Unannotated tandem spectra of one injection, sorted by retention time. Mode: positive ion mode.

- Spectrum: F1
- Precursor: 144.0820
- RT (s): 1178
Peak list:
99.065|0.053
99.026|0.485
91.092|0.038
91.076|0.051
91.052|0.500
79.022|0.013
78.982|0.455
74.074|0.034
74.040|1.000
72.972|0.019
72.935|0.466
69.013|0.029
68.978|0.497
59.928|0.414
59.087|0.011
59.063|0.025
59.030|0.504
57.967|0.013
57.960|0.021
57.933|0.301
56.992|0.011
56.959|0.482
55.976|0.026
55.966|0.026
55.933|0.503
END

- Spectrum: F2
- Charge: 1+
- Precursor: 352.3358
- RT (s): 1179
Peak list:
296.151|0.055
170.991|0.018
169.968|0.055
163.019|0.021
117.070|0.040
100.990|0.060
99.060|0.061
93.038|0.054
77.039|0.110
77.004|0.056
76.022|0.047
75.062|0.010
75.024|0.163
74.044|0.055
73.082|0.017
73.046|0.236
71.032|0.054
70.957|0.058
60.034|0.054
59.076|0.089
59.063|0.052
59.030|1.000
57.068|0.034
55.933|0.054
END

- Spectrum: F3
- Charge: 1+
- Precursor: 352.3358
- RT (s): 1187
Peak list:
123.080|0.036
118.042|0.036
99.062|0.036
97.046|0.036
77.043|0.036
75.025|0.148
74.048|0.036
73.083|0.019
73.047|0.251
69.069|0.037
61.028|0.041
61.010|0.036
60.074|0.012
60.031|0.135
59.063|0.047
59.030|1.000
58.075|0.037
57.014|0.036
55.041|0.037
END

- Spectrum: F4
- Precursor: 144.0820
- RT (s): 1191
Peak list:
144.080|0.121
132.146|0.020
100.082|0.013
100.064|0.021
100.025|0.137
99.067|0.041
99.043|0.182
99.025|0.694
98.956|0.083
98.869|0.056
98.082|0.015
98.043|0.153
93.036|0.140
84.957|0.132
78.113|0.029
76.023|0.038
75.062|0.072
75.026|1.000
74.086|0.013
74.056|0.149
74.041|0.271
61.010|0.150
57.941|0.146
55.052|0.038
END

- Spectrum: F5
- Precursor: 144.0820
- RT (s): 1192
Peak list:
99.021|0.124
97.035|0.020
96.995|0.252
93.077|0.023
93.036|0.254
75.025|0.256
74.078|0.065
74.042|1.000
70.063|0.264
63.033|0.022
63.024|0.023
62.991|0.250
59.985|0.027
59.028|0.119
56.980|0.016
56.963|0.027
56.942|0.260
55.932|0.110
END

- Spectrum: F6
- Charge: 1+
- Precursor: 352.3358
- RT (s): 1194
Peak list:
330.320|0.035
311.309|0.118
293.103|0.051
202.877|0.021
161.095|0.122
127.089|0.082
115.092|0.118
113.076|0.118
111.151|0.056
99.060|0.118
97.062|0.051
88.060|0.118
87.060|0.027
83.086|0.120
77.040|0.241
76.027|0.118
75.062|0.029
75.025|0.582
74.050|0.121
73.082|0.044
73.046|0.899
59.063|0.057
59.031|1.000
END

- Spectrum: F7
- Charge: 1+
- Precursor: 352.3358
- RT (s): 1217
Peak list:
277.954|0.026
205.145|0.033
192.922|0.016
180.833|0.041
164.115|0.012
133.102|0.072
101.064|0.074
80.059|0.070
77.041|0.118
74.052|0.070
73.082|0.011
73.045|0.291
61.042|0.012
61.010|0.133
59.063|0.057
59.031|1.000
55.054|0.070
54.999|0.075
END

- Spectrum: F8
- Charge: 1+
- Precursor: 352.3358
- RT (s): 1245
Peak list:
327.098|0.032
223.840|0.062
198.990|0.056
151.071|0.066
140.877|0.020
140.078|0.062
105.072|0.066
99.061|0.066
91.055|0.064
87.907|0.025
84.005|0.032
77.977|0.062
77.042|0.126
76.028|0.068
75.065|0.016
75.024|0.037
73.045|0.069
69.068|0.057
61.025|0.050
61.008|0.041
60.035|0.063
59.063|0.085
59.045|0.260
59.031|1.000
57.014|0.062
55.053|0.064
END

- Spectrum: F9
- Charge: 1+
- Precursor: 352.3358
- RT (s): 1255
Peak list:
195.134|0.061
123.078|0.062
100.913|0.061
95.046|0.057
93.035|0.063
85.080|0.014
85.047|0.107
79.021|0.062
75.023|0.061
73.045|0.220
69.067|0.068
59.064|0.048
59.031|1.000
57.071|0.136
55.054|0.062
END

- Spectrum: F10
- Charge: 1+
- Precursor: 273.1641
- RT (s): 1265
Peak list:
267.070|0.023
254.193|0.026
222.918|0.019
217.205|0.019
205.947|0.035
194.998|0.019
194.809|0.023
171.035|0.019
169.837|0.023
136.096|0.019
130.097|0.023
116.967|0.023
77.036|0.460
69.077|0.038
69.032|1.000
59.012|0.027
59.004|0.045
58.991|0.075
58.985|0.115
58.960|0.978
END

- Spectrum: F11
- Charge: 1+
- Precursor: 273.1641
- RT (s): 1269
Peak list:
217.246|0.082
214.926|0.908
211.925|0.434
201.936|0.299
190.090|1.000
181.847|0.343
124.060|0.082
121.035|0.878
72.903|0.180
62.994|0.082
56.036|0.164
END

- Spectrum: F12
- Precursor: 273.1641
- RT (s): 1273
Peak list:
273.164|1.000
197.059|0.006
196.998|0.093
181.094|0.005
181.054|0.090
170.190|0.007
170.164|0.087
170.142|0.046
170.068|0.019
169.864|0.077
161.900|0.017
133.112|0.015
133.063|0.180
119.083|0.052
101.055|0.037
95.014|0.090
84.958|0.060
67.053|0.089
END

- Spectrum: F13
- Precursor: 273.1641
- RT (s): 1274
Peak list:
269.787|0.018
251.811|0.032
227.760|0.022
214.931|0.032
209.051|0.022
199.927|0.630
179.981|0.022
157.151|0.032
157.097|0.926
130.971|0.094
130.925|1.000
119.006|0.106
118.991|0.054
118.946|0.918
116.116|0.061
116.053|0.955
104.998|0.327
98.875|0.018
57.028|0.022
57.013|0.047
57.005|0.102
56.965|0.988
55.052|0.936
END

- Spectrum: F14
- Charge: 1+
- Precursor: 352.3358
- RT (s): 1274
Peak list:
329.321|0.151
327.220|0.022
322.949|0.034
316.206|0.094
243.830|0.098
227.213|0.046
223.059|0.094
179.064|0.031
171.150|0.095
154.937|0.021
129.089|0.093
127.091|0.047
115.091|0.060
102.077|0.057
101.076|0.186
99.061|0.180
91.056|0.189
87.945|0.029
87.061|0.330
85.046|0.188
83.088|0.096
75.042|0.097
74.044|0.093
73.082|0.020
73.046|0.428
71.084|0.064
59.047|0.252
59.030|1.000
END

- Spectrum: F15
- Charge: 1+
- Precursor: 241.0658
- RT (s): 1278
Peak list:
192.946|0.021
192.886|0.516
55.028|0.075
54.978|0.032
54.936|1.000
END

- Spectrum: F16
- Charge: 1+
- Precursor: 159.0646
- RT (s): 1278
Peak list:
153.010|0.108
107.110|0.016
107.051|0.159
101.082|0.013
101.039|0.166
99.024|0.022
91.088|0.039
91.021|0.163
90.083|0.016
90.043|0.160
89.093|0.022
89.040|1.000
86.918|0.031
75.024|0.163
73.103|0.045
72.933|0.083
59.030|0.280
57.084|0.014
57.076|0.020
57.033|0.539
55.052|0.051
END

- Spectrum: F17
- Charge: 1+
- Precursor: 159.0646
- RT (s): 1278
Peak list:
59.061|0.084
59.030|1.000
56.971|0.033
56.962|0.020
56.940|0.307
END

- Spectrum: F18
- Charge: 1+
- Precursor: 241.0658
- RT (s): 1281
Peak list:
195.115|0.040
195.086|0.030
195.044|0.887
169.973|0.573
169.913|0.950
168.019|0.239
140.111|0.036
138.978|0.678
131.003|0.033
130.961|1.000
99.041|0.018
99.031|0.052
99.005|0.078
98.973|0.960
62.092|0.018
62.057|0.688
END

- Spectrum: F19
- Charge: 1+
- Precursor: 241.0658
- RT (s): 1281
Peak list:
186.805|0.847
162.202|0.034
135.056|0.053
114.972|0.086
114.927|1.000
58.086|0.047
58.063|0.999
END

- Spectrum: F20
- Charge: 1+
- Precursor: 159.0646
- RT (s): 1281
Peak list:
134.104|0.017
134.057|0.217
131.120|0.040
128.115|0.020
128.060|0.211
124.916|0.092
112.859|0.059
99.052|0.143
89.081|0.027
89.070|0.039
89.039|1.000
78.994|0.192
72.936|0.115
71.063|0.016
71.029|0.215
60.029|0.116
59.030|0.218
57.084|0.012
57.076|0.037
57.033|0.624
56.995|0.011
56.985|0.015
56.963|0.214
END

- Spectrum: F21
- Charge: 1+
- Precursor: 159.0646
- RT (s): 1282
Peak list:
141.108|0.031
141.079|0.162
65.037|0.713
59.081|0.031
59.076|0.048
59.032|1.000
57.973|0.023
57.932|0.627
END

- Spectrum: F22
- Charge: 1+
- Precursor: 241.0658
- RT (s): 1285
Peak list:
150.978|0.042
128.166|0.187
128.060|0.459
119.036|0.019
84.995|0.069
84.958|1.000
71.017|0.111
70.977|0.099
70.965|0.108
70.943|0.970
END

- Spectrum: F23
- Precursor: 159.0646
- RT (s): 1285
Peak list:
145.129|0.012
145.076|0.415
144.092|0.023
144.041|0.537
128.122|0.025
128.060|0.516
117.088|0.192
105.128|0.074
105.073|0.494
91.092|0.048
91.052|0.543
90.041|0.077
89.080|0.019
89.039|0.533
84.999|0.054
84.959|1.000
76.074|0.019
76.050|0.055
76.025|0.509
75.044|0.021
75.023|0.310
72.935|0.530
59.054|0.022
59.030|0.542
END

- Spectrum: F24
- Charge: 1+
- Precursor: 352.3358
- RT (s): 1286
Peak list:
312.926|0.086
286.748|0.034
246.117|0.069
201.002|0.039
171.152|0.087
166.999|0.084
139.178|0.031
129.882|0.088
119.087|0.085
115.091|0.085
111.043|0.089
109.027|0.089
105.070|0.081
99.061|0.344
97.044|0.167
93.040|0.083
91.056|0.084
87.061|0.275
84.959|0.086
78.038|0.029
75.024|0.592
73.082|0.031
73.071|0.033
73.047|0.471
71.084|0.084
65.994|0.087
59.073|0.031
59.030|1.000
END

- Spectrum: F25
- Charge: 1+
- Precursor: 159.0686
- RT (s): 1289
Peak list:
143.846|0.016
143.181|0.036
129.066|0.288
107.002|0.014
105.034|0.012
104.974|0.272
100.113|0.013
100.087|0.025
100.046|0.274
99.083|0.029
99.041|0.349
99.024|0.273
89.080|0.041
89.040|1.000
85.001|0.015
84.985|0.015
84.959|0.297
75.023|0.242
59.081|0.032
59.063|0.083
59.053|0.101
59.032|0.812
END

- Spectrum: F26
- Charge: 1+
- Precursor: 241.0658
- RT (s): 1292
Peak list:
232.278|0.040
183.233|0.151
161.115|0.039
161.056|0.904
153.898|0.368
153.021|1.000
150.083|0.499
146.951|0.555
136.966|0.063
136.930|0.918
135.092|0.056
135.042|0.926
130.128|0.044
130.105|0.112
130.077|0.961
127.926|0.045
127.033|0.054
126.979|0.926
123.077|0.250
109.141|0.149
109.053|0.638
105.067|0.928
99.000|0.039
98.970|0.952
98.044|0.081
85.061|0.533
71.076|0.158
71.048|0.923
END

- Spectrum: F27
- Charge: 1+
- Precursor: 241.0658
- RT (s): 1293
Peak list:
230.838|0.055
186.085|0.076
149.856|0.231
129.119|0.056
129.093|0.063
129.066|0.917
114.972|0.098
114.929|1.000
104.000|0.021
74.088|0.890
71.086|0.058
71.049|0.898
70.996|0.019
70.955|0.345
65.072|0.049
65.037|0.930
58.090|0.079
58.065|0.914
55.898|0.089
END

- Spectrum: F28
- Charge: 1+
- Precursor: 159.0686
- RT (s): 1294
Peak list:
116.097|0.014
116.059|0.145
107.054|0.111
105.066|0.099
103.049|0.035
99.022|0.040
98.933|0.102
91.092|0.014
91.064|0.017
91.039|0.105
89.081|0.029
89.040|1.000
84.956|0.040
77.041|0.107
72.960|0.038
59.030|0.212
56.940|0.068
END

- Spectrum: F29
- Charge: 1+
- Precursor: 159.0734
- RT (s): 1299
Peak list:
131.083|0.107
115.133|0.014
107.052|0.108
99.023|0.110
91.037|0.115
90.043|0.122
89.080|0.048
89.040|1.000
77.039|0.105
61.942|0.040
60.029|0.107
59.063|0.021
59.053|0.022
59.030|0.362
57.932|0.066
56.944|0.060
END

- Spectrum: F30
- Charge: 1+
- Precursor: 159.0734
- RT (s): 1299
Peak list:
149.950|0.016
117.129|0.015
117.070|0.217
115.052|0.211
89.009|0.109
70.992|0.168
63.905|0.011
63.024|0.014
62.990|0.225
61.027|0.201
61.008|0.133
60.063|0.027
60.055|0.024
60.030|0.410
59.064|0.057
59.030|1.000
55.932|0.090
END

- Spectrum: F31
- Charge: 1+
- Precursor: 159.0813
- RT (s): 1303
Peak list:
159.082|0.101
145.063|0.043
143.082|0.124
134.092|0.040
133.071|0.146
131.048|0.068
127.050|0.028
115.979|0.149
115.053|0.148
107.051|0.140
93.034|0.128
90.044|0.147
89.103|0.016
89.080|0.043
89.040|1.000
84.957|0.080
75.047|0.028
75.025|0.570
74.019|0.063
62.012|0.157
60.033|0.109
59.030|0.404
57.031|0.240
56.942|0.140
END

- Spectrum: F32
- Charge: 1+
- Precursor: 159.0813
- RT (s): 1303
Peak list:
132.076|0.048
115.099|0.014
115.052|0.208
107.919|0.030
99.070|0.012
99.025|0.210
95.963|0.126
70.992|0.015
70.957|0.211
67.038|0.010
64.083|0.033
64.048|0.015
64.038|0.016
64.013|0.204
61.053|0.011
61.011|0.207
59.064|0.057
59.031|1.000
58.026|0.205
57.014|0.227
55.039|0.017
55.017|0.211
END

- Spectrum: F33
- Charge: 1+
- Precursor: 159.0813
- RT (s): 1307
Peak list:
146.072|0.181
123.039|0.086
115.052|0.174
107.079|0.023
107.050|0.312
106.952|0.050
90.897|0.032
90.085|0.013
90.044|0.190
89.081|0.046
89.040|1.000
84.957|0.212
79.052|0.124
75.024|0.352
61.008|0.153
60.072|0.020
60.032|0.522
59.063|0.029
59.053|0.049
59.030|0.836
57.031|0.190
END

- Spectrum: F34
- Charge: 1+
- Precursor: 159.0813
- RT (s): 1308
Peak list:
149.188|0.040
130.070|0.076
129.128|0.018
129.112|0.017
129.067|0.141
128.063|0.027
104.046|0.141
84.957|0.125
77.037|0.147
75.024|0.137
71.949|0.131
62.988|0.143
61.025|0.147
59.063|0.093
59.053|0.091
59.031|1.000
57.036|0.010
57.014|0.159
56.940|0.075
55.934|0.153
55.079|0.011
55.055|0.122
51.938|0.088
END

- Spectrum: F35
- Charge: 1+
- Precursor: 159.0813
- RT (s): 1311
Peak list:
156.974|0.083
144.044|0.081
142.063|0.024
131.098|0.027
131.083|0.056
131.069|0.063
116.868|0.021
107.052|0.057
95.083|0.084
95.061|0.079
90.044|0.079
89.081|0.058
89.068|0.054
89.041|1.000
88.106|0.054
84.957|0.079
62.905|0.046
61.010|0.162
59.065|0.034
59.031|0.592
58.036|0.079
56.964|0.141
55.934|0.084
END

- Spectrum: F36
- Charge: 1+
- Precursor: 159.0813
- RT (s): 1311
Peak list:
131.102|0.011
131.071|0.121
99.121|0.022
79.037|0.120
75.025|0.123
71.950|0.125
61.010|0.120
60.033|0.134
59.089|0.011
59.063|0.072
59.031|1.000
57.045|0.013
57.014|0.228
56.941|0.068
51.052|0.011
51.045|0.011
51.024|0.134
END

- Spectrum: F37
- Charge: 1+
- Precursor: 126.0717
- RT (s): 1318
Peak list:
91.857|0.116
79.031|0.049
79.018|0.089
78.995|0.563
73.901|0.017
61.053|0.062
61.010|0.560
57.978|0.035
57.933|1.000
56.963|0.012
56.075|0.033
56.048|0.601
END

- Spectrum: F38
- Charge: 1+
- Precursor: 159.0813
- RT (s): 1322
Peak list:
99.069|0.013
99.025|0.126
77.042|0.133
75.025|0.255
65.038|0.128
63.063|0.016
63.021|0.141
60.031|0.042
59.063|0.063
59.031|1.000
END

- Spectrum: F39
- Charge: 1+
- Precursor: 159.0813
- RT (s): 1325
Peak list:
107.096|0.017
107.052|0.191
104.993|0.095
99.083|0.011
99.065|0.012
99.024|0.188
93.035|0.073
91.043|0.044
90.042|0.053
89.123|0.022
89.081|0.048
89.041|1.000
84.959|0.065
77.040|0.194
75.933|0.098
61.009|0.096
60.074|0.019
60.041|0.141
60.030|0.168
59.062|0.031
59.030|0.551
56.939|0.095
END

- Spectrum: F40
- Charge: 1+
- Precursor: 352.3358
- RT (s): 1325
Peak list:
308.325|0.077
269.101|0.102
238.111|0.065
230.143|0.032
211.183|0.099
193.190|0.037
182.025|0.099
169.083|0.103
156.984|0.102
139.143|0.098
119.083|0.102
117.088|0.061
113.077|0.101
111.114|0.168
99.062|0.184
87.080|0.141
87.061|0.273
87.041|0.098
85.936|0.035
79.023|0.104
75.024|0.123
74.044|0.089
73.082|0.067
73.046|1.000
59.063|0.038
59.030|0.728
58.063|0.091
55.053|0.101
END

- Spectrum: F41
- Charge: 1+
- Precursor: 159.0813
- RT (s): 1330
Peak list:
159.083|0.092
133.052|0.076
121.024|0.022
114.038|0.075
107.082|0.014
107.054|0.074
105.067|0.046
99.024|0.105
99.004|0.073
96.089|0.017
90.041|0.149
89.123|0.026
89.080|0.043
89.041|1.000
84.959|0.153
77.041|0.075
62.989|0.083
61.026|0.092
61.009|0.119
59.063|0.044
59.032|0.493
57.004|0.011
56.966|0.076
56.940|0.071
END

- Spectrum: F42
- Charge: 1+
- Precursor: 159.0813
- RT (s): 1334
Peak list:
144.055|0.061
133.096|0.032
132.170|0.031
128.060|0.071
121.031|0.071
107.050|0.182
105.067|0.014
99.024|0.084
91.036|0.041
90.046|0.124
89.080|0.051
89.041|1.000
71.930|0.072
61.010|0.071
60.028|0.012
59.063|0.019
59.031|0.273
56.963|0.038
END

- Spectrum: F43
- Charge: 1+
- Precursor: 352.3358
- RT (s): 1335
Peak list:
145.934|0.013
125.093|0.067
99.061|0.065
96.053|0.033
80.980|0.041
77.109|0.048
76.025|0.075
75.023|0.022
74.045|0.063
73.100|0.040
73.045|0.140
70.062|0.061
61.027|0.071
60.035|0.063
59.063|0.039
59.030|1.000
58.017|0.065
55.053|0.108
END

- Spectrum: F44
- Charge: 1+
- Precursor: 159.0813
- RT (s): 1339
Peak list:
146.977|0.045
106.051|0.114
100.024|0.088
99.028|0.106
93.035|0.113
90.044|0.106
89.043|0.111
77.043|0.044
74.930|0.106
72.004|0.023
70.994|0.161
60.035|0.107
59.074|0.077
59.063|0.067
59.031|1.000
57.014|0.068
53.069|0.013
53.039|0.109
END

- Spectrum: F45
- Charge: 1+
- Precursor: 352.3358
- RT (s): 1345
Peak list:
329.336|0.028
276.344|0.029
219.086|0.087
176.997|0.087
161.992|0.090
119.084|0.097
91.056|0.088
90.043|0.037
84.935|0.085
77.040|0.092
75.061|0.012
75.026|0.102
74.045|0.087
73.045|0.280
71.084|0.087
71.030|0.090
62.031|0.087
60.034|0.086
59.063|0.064
59.030|1.000
56.962|0.079
END

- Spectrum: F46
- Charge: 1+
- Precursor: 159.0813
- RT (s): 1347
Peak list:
150.910|0.076
146.083|0.035
142.016|0.073
108.048|0.026
105.068|0.050
101.945|0.080
99.082|0.021
99.068|0.021
99.026|0.389
90.043|0.078
89.952|0.016
89.081|0.057
89.068|0.060
89.041|1.000
88.015|0.083
84.957|0.077
70.979|0.068
61.027|0.075
59.063|0.050
59.031|0.841
58.063|0.038
END

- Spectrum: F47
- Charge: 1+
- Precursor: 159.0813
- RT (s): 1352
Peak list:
159.083|0.059
145.103|0.071
143.042|0.071
130.997|0.024
120.042|0.071
119.059|0.069
109.030|0.070
107.107|0.017
107.050|0.271
100.930|0.074
100.050|0.019
99.027|0.074
98.060|0.069
91.043|0.056
90.042|0.135
89.119|0.036
89.081|0.048
89.041|1.000
83.033|0.077
77.040|0.076
75.050|0.018
75.027|0.147
70.958|0.069
62.084|0.067
59.063|0.024
59.031|0.322
56.963|0.149
53.937|0.075
END

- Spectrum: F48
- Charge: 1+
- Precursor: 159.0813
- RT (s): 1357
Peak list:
159.079|0.036
141.067|0.065
131.045|0.052
129.067|0.018
108.052|0.074
107.051|0.149
99.994|0.038
99.023|0.175
93.067|0.074
91.042|0.083
90.040|0.076
89.906|0.014
89.081|0.049
89.041|1.000
85.112|0.022
84.956|0.054
59.081|0.014
59.064|0.041
59.031|0.675
55.933|0.074
END

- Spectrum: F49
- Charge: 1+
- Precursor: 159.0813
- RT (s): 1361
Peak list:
140.816|0.024
139.170|0.012
131.061|0.047
97.071|0.023
91.053|0.067
79.976|0.012
79.053|0.029
77.078|0.013
77.039|0.165
75.025|0.131
60.072|0.014
60.034|0.149
59.063|0.047
59.030|1.000
57.054|0.066
56.964|0.080
51.022|0.139
END

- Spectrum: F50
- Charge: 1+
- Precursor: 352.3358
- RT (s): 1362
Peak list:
347.992|0.125
325.205|0.179
299.100|0.202
261.237|0.164
249.257|0.186
206.872|0.071
175.114|0.182
171.154|0.162
149.131|0.179
143.122|0.184
128.024|0.065
127.094|0.180
117.088|0.107
111.114|0.200
101.079|0.215
101.056|0.196
100.065|0.181
93.035|0.179
85.047|0.186
76.025|0.394
75.025|0.581
74.045|0.336
73.082|0.068
73.046|0.830
67.053|0.187
61.026|0.358
60.032|0.179
59.030|1.000
END

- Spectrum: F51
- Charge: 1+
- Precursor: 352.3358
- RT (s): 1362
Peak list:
248.157|0.032
213.248|0.013
199.911|0.015
198.089|0.057
119.049|0.057
99.059|0.019
93.035|0.060
85.062|0.055
81.072|0.055
77.041|0.119
73.046|0.249
70.956|0.058
61.010|0.025
60.027|0.044
59.063|0.066
59.031|1.000
END

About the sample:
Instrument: 6520 Quadrupole Time-of-Flight LC/MS
Run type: blank
Data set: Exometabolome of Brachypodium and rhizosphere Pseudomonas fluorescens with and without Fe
